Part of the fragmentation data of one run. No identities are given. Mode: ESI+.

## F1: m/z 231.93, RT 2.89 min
s 40-100%	151.97; 185.91; 198.94; 231.92; 194.97; 216.92; 126.05; 151.04; 213.09; 150.91; 180.99; 198.94; 97.18; 134.94

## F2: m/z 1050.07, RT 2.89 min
s 40-100%	129.05; 273.63; 128.10; 742.67
m 10-40%	85.42; 902.01; 905.42; 733.95; 387.59; 997.64; 650.54
w 0-10%	129.12; 273.78; 405.27

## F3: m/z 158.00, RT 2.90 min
s 40-100%	133.98; 134.98; 115.97; 152.96; 142.99; 88.95; 97.96; 88.94; 89.46; 106.96
m 10-40%	134.48; 121.94; 65.00; 108.11

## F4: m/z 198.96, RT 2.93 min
s 40-100%	174.97; 176.98; 158.97
m 10-40%	120.95; 138.95; 192.98; 156.97; 140.96; 109.49; 194.99; 133.72; 170.47; 173.94; 160.95

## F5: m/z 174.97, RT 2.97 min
s 40-100%	138.95; 174.97; 122.95; 156.97
m 10-40%	97.21; 120.94; 133.98; 106.96; 146.97; 92.22; 139.96; 49.63; 77.50; 140.95

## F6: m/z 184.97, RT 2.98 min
s 40-100%	124.97; 106.96; 174.98; 133.98; 172.97; 127.48; 94.51; 111.96; 138.95; 71.50
m 10-40%	56.44; 113.97; 139.33; 164.46

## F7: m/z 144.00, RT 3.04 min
s 40-100%	124.97; 133.98; 116.47; 116.93
m 10-40%	97.96
w 0-10%	100.72

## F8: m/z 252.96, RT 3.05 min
s 40-100%	234.95; 216.94
m 10-40%	167.92; 200.92; 252.95; 178.96; 208.93; 198.93; 117.75; 125.18; 167.94; 182.90; 61.59; 250.97

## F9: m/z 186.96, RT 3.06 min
s 40-100%	174.99; 114.96; 151.46; 89.45; 134.95; 75.69; 152.97; 125.96; 118.97; 115.97; 67.08; 128.06; 148.96; 158.97

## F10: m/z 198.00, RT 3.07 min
s 40-100%	174.97; 158.97; 138.95; 176.97; 156.96; 133.98; 176.99; 138.97
m 10-40%	126.64; 194.99; 140.72; 120.95; 154.98; 105.39

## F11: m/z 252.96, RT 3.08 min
s 40-100%	234.94; 216.94
m 10-40%	198.92; 183.90; 236.94; 252.95; 180.92; 186.94; 195.42; 249.44; 154.99; 187.79; 235.94; 178.91

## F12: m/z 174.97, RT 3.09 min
s 40-100%	156.96; 138.95; 174.97
m 10-40%	172.96; 152.96; 145.94; 163.97; 95.99; 108.65; 152.98; 85.59; 50.53; 97.95; 157.97

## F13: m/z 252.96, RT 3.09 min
s 40-100%	234.95; 198.93; 216.94
m 10-40%	180.92; 234.97; 236.94; 181.92; 208.92; 209.93; 57.18; 156.97; 160.90; 136.95; 252.95

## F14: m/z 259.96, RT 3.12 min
s 40-100%	198.93; 80.77
m 10-40%	237.95; 234.98; 218.93; 163.96; 252.94; 218.96; 142.02; 199.93; 128.00; 234.95; 252.82; 182.94

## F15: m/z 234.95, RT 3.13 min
s 40-100%	234.96; 171.05; 74.89; 70.17; 88.09; 45.88; 182.98; 183.44; 186.93; 191.95; 167.92; 189.06; 216.95; 134.90

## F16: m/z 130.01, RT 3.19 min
s 40-100%	116.93

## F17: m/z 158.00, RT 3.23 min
s 40-100%	115.97; 124.97
m 10-40%	135.97; 89.45; 108.04; 116.57; 134.94; 143.99; 97.96; 133.98; 128.43; 134.48; 102.95; 139.95

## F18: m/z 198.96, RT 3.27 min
s 40-100%	174.97; 120.95
m 10-40%	140.96; 156.96; 176.97; 138.96; 156.97; 162.46; 157.96; 168.08; 158.97; 156.96; 177.89; 100.56

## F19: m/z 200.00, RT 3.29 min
s 40-100%	138.96; 174.98; 176.97; 122.95; 150.93; 161.12; 101.93; 154.47; 87.29; 125.94; 166.96; 158.97; 120.95; 156.96

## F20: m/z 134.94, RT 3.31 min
s 40-100%	121.11; 134.94; 106.96; 116.93; 101.47
m 10-40%	115.98

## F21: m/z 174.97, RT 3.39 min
s 40-100%	174.97; 138.95; 156.96; 111.96; 124.98; 125.47; 115.97; 116.97; 138.97
m 10-40%	135.97; 140.96; 76.97; 156.85; 148.71

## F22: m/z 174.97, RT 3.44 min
s 40-100%	174.97; 156.96
m 10-40%	138.95; 154.62; 164.47; 106.99; 100.95; 158.95; 106.85; 120.06; 158.96; 120.96; 97.96; 124.98

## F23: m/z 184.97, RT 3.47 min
s 40-100%	142.99; 138.96; 67.12; 88.96; 181.99; 162.02; 106.96; 116.97; 174.96; 101.95; 116.93; 154.99; 174.98; 115.97

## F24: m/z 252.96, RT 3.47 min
s 40-100%	198.92; 234.95; 156.97
m 10-40%	216.94; 208.93; 170.55; 252.95; 93.11; 234.98; 249.44; 152.54; 234.91; 178.92; 164.92

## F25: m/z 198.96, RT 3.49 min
s 40-100%	140.96; 156.96; 138.96; 157.96; 176.98; 175.97; 174.98; 134.94; 141.95; 158.97; 52.49; 61.75; 57.93; 52.25

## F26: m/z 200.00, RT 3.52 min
s 40-100%	174.97; 176.99; 140.96; 158.97; 122.95; 138.95
m 10-40%	156.97; 184.97; 195.00; 160.97; 139.95; 155.02; 95.69; 102.55

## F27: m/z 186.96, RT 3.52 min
s 40-100%	124.97; 106.97; 163.47; 88.95; 122.95; 133.98; 135.98; 136.94; 174.98; 95.25; 140.96; 97.99; 101.50; 148.97

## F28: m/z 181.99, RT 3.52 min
s 40-100%	115.97; 98.96; 134.00; 106.96; 118.94; 124.97; 105.08; 152.95; 174.98; 116.93
m 10-40%	142.98; 111.47; 134.95; 138.97

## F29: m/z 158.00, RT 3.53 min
s 40-100%	133.98; 97.97; 142.98; 115.97
m 10-40%	114.63; 116.47; 83.76; 97.96; 152.96; 135.98; 124.97; 151.99; 120.95; 106.96

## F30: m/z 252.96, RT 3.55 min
s 40-100%	198.93; 234.94; 252.95
m 10-40%	236.95; 182.96; 153.53; 167.47; 216.94; 126.00; 186.96; 165.90; 131.97; 185.90; 75.46

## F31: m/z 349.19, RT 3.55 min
s 40-100%	349.18; 122.09
m 10-40%	300.92; 309.42; 243.93; 269.41; 327.86; 261.93; 323.31; 217.39; 266.84; 321.36; 323.88; 231.94

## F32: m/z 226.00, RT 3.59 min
s 40-100%	138.97; 156.97; 184.97; 158.99; 181.00; 174.95; 65.43; 113.97; 104.96; 179.99; 120.95; 174.98; 193.90; 71.58

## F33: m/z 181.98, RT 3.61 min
s 40-100%	133.98
m 10-40%	156.96; 115.98; 112.95; 113.97; 142.99; 157.48; 124.97; 138.96; 107.55; 116.93; 154.95; 155.99; 134.94

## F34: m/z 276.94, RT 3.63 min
s 40-100%	234.95; 216.95; 198.93; 252.97; 201.92; 100.04; 67.20; 173.42; 162.54; 172.60; 213.44; 228.93; 254.43; 236.95

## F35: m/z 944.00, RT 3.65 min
s 40-100%	944.00; 198.12
m 10-40%	942.19; 259.07; 707.99

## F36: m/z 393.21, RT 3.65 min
s 40-100%	393.21; 354.88
m 10-40%	129.29; 268.00; 329.38; 307.33; 304.41; 338.19; 282.90; 243.41; 206.96; 292.39; 336.87; 118.87

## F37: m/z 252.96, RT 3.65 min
s 40-100%	234.95; 216.94; 198.93
m 10-40%	236.94; 252.99; 206.48; 185.90; 81.24; 178.58; 221.82; 58.53; 87.61; 165.90; 159.01

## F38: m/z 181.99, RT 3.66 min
s 40-100%	133.98; 124.98; 97.96; 120.96; 142.98; 134.97; 134.94; 59.55; 123.92; 88.95
m 10-40%	100.93; 116.93; 134.00; 158.97

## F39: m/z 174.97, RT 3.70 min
s 40-100%	174.97; 156.96
m 10-40%	115.97; 103.70; 142.98; 54.75; 140.96; 116.93; 154.96; 120.93; 157.96; 120.75; 138.94; 158.96

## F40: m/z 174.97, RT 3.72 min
s 40-100%	174.97; 97.96; 156.96
m 10-40%	138.95; 115.97; 142.99; 107.47; 72.13; 134.98; 140.95; 164.46; 116.94; 98.01; 139.95

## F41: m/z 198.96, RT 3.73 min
s 40-100%	156.96; 174.97; 174.98; 138.96
m 10-40%	158.97; 134.94; 72.02; 91.05; 140.96; 79.57; 183.02; 172.98; 114.97; 194.90

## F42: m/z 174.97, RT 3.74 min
s 40-100%	156.96; 142.99; 174.97; 138.95
m 10-40%	131.99; 158.97; 171.99; 168.96; 175.12; 115.97; 123.45; 139.95; 118.93; 57.72

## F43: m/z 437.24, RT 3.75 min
s 40-100%	437.23; 402.16; 312.85; 378.88; 330.91
m 10-40%	302.88; 320.89; 193.07; 261.98; 111.79; 277.07; 414.85; 376.97; 424.15

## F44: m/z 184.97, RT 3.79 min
s 40-100%	133.98; 106.96; 142.98; 124.97; 137.45
m 10-40%	134.48; 117.06; 143.49; 92.60; 107.46; 73.16; 88.95; 163.96; 138.96

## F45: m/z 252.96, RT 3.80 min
s 40-100%	234.95; 198.93; 252.95
m 10-40%	217.93; 216.94; 235.95; 183.92; 154.97; 198.88; 187.91; 252.65; 129.51; 195.92; 190.96

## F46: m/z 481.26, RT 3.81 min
s 40-100%	481.26
m 10-40%	357.88; 387.85; 381.17; 279.85; 481.31; 211.05; 428.83; 374.87; 382.53; 366.92; 369.90; 397.82; 327.89

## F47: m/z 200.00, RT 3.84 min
s 40-100%	156.98; 176.98; 140.96; 158.97; 174.97
m 10-40%	120.95; 172.97; 138.96; 116.93; 145.00; 162.96; 167.04; 103.67; 159.97

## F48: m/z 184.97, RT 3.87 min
s 40-100%	133.98; 106.96; 175.49; 137.04; 142.99; 143.49; 115.96; 118.95; 141.10; 166.93; 134.98; 154.96; 97.97; 130.02

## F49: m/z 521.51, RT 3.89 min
s 40-100%	327.91; 155.01; 128.96; 460.49; 247.01; 385.90; 312.81; 339.48; 372.94; 453.94; 166.02; 169.59; 318.92; 476.33

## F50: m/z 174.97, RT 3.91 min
s 40-100%	174.97; 156.96; 138.96
m 10-40%	144.97; 151.30; 120.94; 115.97; 122.94; 137.97; 120.60; 157.96; 140.96; 157.98; 158.96

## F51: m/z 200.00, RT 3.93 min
s 40-100%	174.97; 138.95; 122.95; 156.96; 156.98; 140.96; 176.98; 157.96; 120.95; 109.86; 117.94; 134.95; 160.24; 161.90

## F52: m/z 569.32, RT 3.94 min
s 40-100%	569.31
m 10-40%	414.29; 550.84; 397.91; 271.86; 469.74; 149.15; 450.93; 412.78; 504.46; 442.47; 73.57; 230.04; 533.77

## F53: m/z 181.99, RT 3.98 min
s 40-100%	106.96; 97.97; 134.05; 105.98; 134.48; 138.97; 142.98; 63.42; 133.98; 172.97; 101.95; 154.91; 156.98; 112.85

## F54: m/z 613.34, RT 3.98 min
s 40-100%	613.34
m 10-40%	313.92; 434.84; 486.95; 585.26; 481.18; 431.04; 516.78; 506.85; 439.79; 592.79; 545.27
w 0-10%	291.05; 436.17

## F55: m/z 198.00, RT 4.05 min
s 40-100%	174.98; 156.96; 120.96; 158.97
m 10-40%	122.95; 138.95; 49.76; 157.96; 140.99; 141.03; 139.95; 148.92; 176.99; 175.98

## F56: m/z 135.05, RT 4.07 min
s 40-100%	115.97; 124.97
m 10-40%	116.92; 133.43

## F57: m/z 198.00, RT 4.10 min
s 40-100%	174.97; 156.97; 120.95; 176.98; 157.96; 118.94; 97.77; 56.92; 144.52; 134.94; 194.97; 161.97; 138.96; 149.96

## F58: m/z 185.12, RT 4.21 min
s 40-100%	115.97; 133.98; 142.99; 144.99; 54.42
m 10-40%	124.97; 106.96; 129.63; 154.91; 128.93; 145.96; 128.02; 138.96; 138.94

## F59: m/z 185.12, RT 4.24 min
s 40-100%	142.98; 133.97; 134.48; 97.96; 133.99; 154.95
m 10-40%	125.47; 126.49; 106.96; 113.97; 116.47; 118.93; 101.95; 124.97

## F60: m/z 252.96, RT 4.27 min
s 40-100%	198.93; 234.95; 234.99; 216.94
m 10-40%	167.92; 208.44; 252.96; 206.93; 177.91; 181.93; 140.91; 127.14; 234.89; 187.96

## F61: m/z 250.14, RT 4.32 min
s 40-100%	216.94; 234.95; 180.93; 140.05; 199.93; 164.93; 185.91; 123.68; 186.93; 138.97; 198.92
m 10-40%	122.95; 208.42; 194.91

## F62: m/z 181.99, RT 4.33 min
s 40-100%	124.98; 134.94; 112.63; 133.98; 150.16; 142.98; 116.93; 114.91; 125.98
m 10-40%	134.48; 60.43; 97.97; 120.95; 154.95

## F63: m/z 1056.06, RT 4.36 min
s 40-100%	943.99; 135.05; 810.07; 850.67; 874.06; 248.77; 781.60; 790.97
m 10-40%	853.35; 621.09; 623.32; 946.00; 746.64; 910.61

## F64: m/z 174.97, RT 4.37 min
s 40-100%	156.96; 174.97; 145.47; 157.97; 142.98
m 10-40%	139.95; 133.97; 158.95; 95.75; 74.48; 116.93; 122.95; 115.97; 58.31

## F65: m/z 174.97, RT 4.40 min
s 40-100%	174.98; 138.96; 121.15; 105.07; 61.78; 125.99; 69.94; 67.15; 110.98; 120.96; 86.75; 100.09
m 10-40%	154.94; 57.09

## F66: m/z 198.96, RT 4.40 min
s 40-100%	174.98; 174.98; 156.97; 138.95; 140.96; 176.98; 103.44
m 10-40%	158.97; 194.99; 64.48; 131.97; 124.97; 168.92; 120.95

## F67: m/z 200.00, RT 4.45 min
s 40-100%	176.98; 140.96; 156.98; 158.97; 174.97; 120.95; 138.96
m 10-40%	103.63; 113.96; 102.33; 168.88; 102.81; 135.77; 122.84

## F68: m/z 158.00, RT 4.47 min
s 40-100%	97.96; 133.98; 152.95; 113.52; 88.95; 125.47; 124.97; 143.48; 154.98; 134.94; 139.01
m 10-40%	120.94; 154.49; 115.20

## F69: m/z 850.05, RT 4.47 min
s 40-100%	808.01; 807.97; 629.22; 135.00; 600.28; 297.08; 810.90; 107.97; 348.99; 706.71; 324.92; 641.63; 682.36
m 10-40%	701.90

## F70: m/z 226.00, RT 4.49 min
s 40-100%	120.95; 184.97; 174.98; 166.95; 104.96; 120.26; 147.42; 201.04; 120.59; 156.98; 141.96; 186.96; 174.48; 183.46

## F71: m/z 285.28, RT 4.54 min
s 40-100%	168.93; 236.91; 186.94; 99.95; 118.92; 240.92; 244.94; 232.93; 144.91; 246.92; 147.98; 212.93; 285.33
m 10-40%	72.65

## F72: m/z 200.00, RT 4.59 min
s 40-100%	174.98; 120.95; 158.97; 176.98; 122.95; 138.96
m 10-40%	51.03; 120.49; 157.97; 151.95; 115.98; 195.00; 162.92; 133.08

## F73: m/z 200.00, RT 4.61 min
s 40-100%	158.97; 122.95; 138.95; 174.98; 192.98
m 10-40%	123.79; 57.12; 66.80; 175.97; 156.96; 140.95; 149.98; 112.97; 116.97

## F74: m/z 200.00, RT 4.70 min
s 40-100%	156.97; 176.98; 158.97; 138.96; 120.95; 140.96; 192.97; 139.97
m 10-40%	97.99; 122.95; 53.18; 134.94; 131.97; 157.00

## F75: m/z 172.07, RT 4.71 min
s 40-100%	116.93; 138.95; 142.99; 160.99; 97.96; 136.98; 152.95; 98.29; 156.96; 45.51
m 10-40%	112.45; 110.98; 141.96; 118.97

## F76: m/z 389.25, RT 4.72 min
s 40-100%	389.25
m 10-40%	245.11; 312.35; 122.80; 348.86; 126.38; 326.35; 300.47; 319.37; 296.83; 271.33; 326.38; 387.24; 322.23

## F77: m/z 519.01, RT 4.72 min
s 40-100%	395.49; 313.27; 379.34; 208.97; 428.16; 451.51; 386.49; 519.26; 150.97; 321.88; 417.49; 445.83; 355.02; 385.48

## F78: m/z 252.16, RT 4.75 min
s 40-100%	234.95
m 10-40%	161.72; 247.94; 156.92; 238.90; 242.43; 198.92; 216.54; 252.10; 214.04; 199.92; 168.93; 184.93; 189.08

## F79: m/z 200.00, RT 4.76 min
s 40-100%	138.95; 156.97
m 10-40%	174.97; 87.00; 140.97; 122.95; 157.96; 140.98; 87.77; 163.96; 176.98; 158.97; 194.99; 63.16

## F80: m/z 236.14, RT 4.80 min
s 40-100%	109.10; 183.45; 79.42; 101.79; 191.95; 140.98; 170.94; 189.95; 104.96; 166.93; 182.93; 198.93; 116.93; 186.93

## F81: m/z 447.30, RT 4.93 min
s 40-100%	447.29; 364.18
m 10-40%	289.14; 381.20; 282.91; 443.72; 246.08; 115.74; 370.81; 173.09; 378.65; 277.83; 369.17; 341.48

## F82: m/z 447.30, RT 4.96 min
s 40-100%	447.29
m 10-40%	361.88; 390.24; 327.32; 384.31; 427.82; 244.91; 432.86; 415.25; 445.26; 381.18; 223.04; 298.85; 342.85

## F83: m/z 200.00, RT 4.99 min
s 40-100%	174.98; 138.95; 122.95; 156.96; 120.95
m 10-40%	176.98; 140.96; 115.53; 141.96; 97.94; 168.93; 113.96; 66.42; 159.96

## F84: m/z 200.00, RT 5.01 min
s 40-100%	176.98; 157.96; 140.96; 158.97; 138.93; 156.96; 141.95; 175.97; 194.98; 134.94; 122.95; 103.05; 150.96; 89.18

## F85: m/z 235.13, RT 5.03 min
s 40-100%	168.92; 216.93; 132.91; 56.46; 152.96; 198.94; 160.91; 124.01; 134.92; 170.98; 187.94; 117.07; 97.99; 207.00

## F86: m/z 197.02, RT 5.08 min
s 40-100%	138.95; 174.97; 156.97
m 10-40%	122.95; 168.96; 140.96; 149.09; 176.98; 133.09; 145.02; 107.21; 116.97; 166.96; 134.94

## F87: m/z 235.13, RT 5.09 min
s 40-100%	51.24; 178.42; 217.08; 133.01; 186.94; 178.92; 210.92; 121.10; 234.96; 158.93; 168.92; 90.97; 193.91; 208.94

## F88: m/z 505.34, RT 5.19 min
s 40-100%	505.34
m 10-40%	357.87; 277.13
w 0-10%	483.35; 396.34; 414.86; 312.88; 408.21; 210.54; 236.04; 325.46; 331.21; 401.24; 349.18

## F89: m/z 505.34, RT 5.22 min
s 40-100%	505.33
m 10-40%	433.25; 226.94; 462.84; 209.02; 409.85; 409.80; 434.31; 447.26; 457.77; 125.62; 300.16
w 0-10%	204.11; 224.92

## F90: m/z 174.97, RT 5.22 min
s 40-100%	156.96; 106.96; 174.97; 91.96; 116.55; 98.96
m 10-40%	152.95; 134.95; 104.51; 125.02; 150.96; 136.95; 117.72; 120.95

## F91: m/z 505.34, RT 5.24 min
s 40-100%	505.33
m 10-40%	201.17; 452.52; 403.43; 345.86; 277.10; 398.83; 373.92; 335.12; 377.96; 422.96; 397.17; 277.91; 403.02

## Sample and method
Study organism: Actinomyces
Mass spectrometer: maXis
Study: ICBG Stuffs Upload
Tags: proteomics
Repository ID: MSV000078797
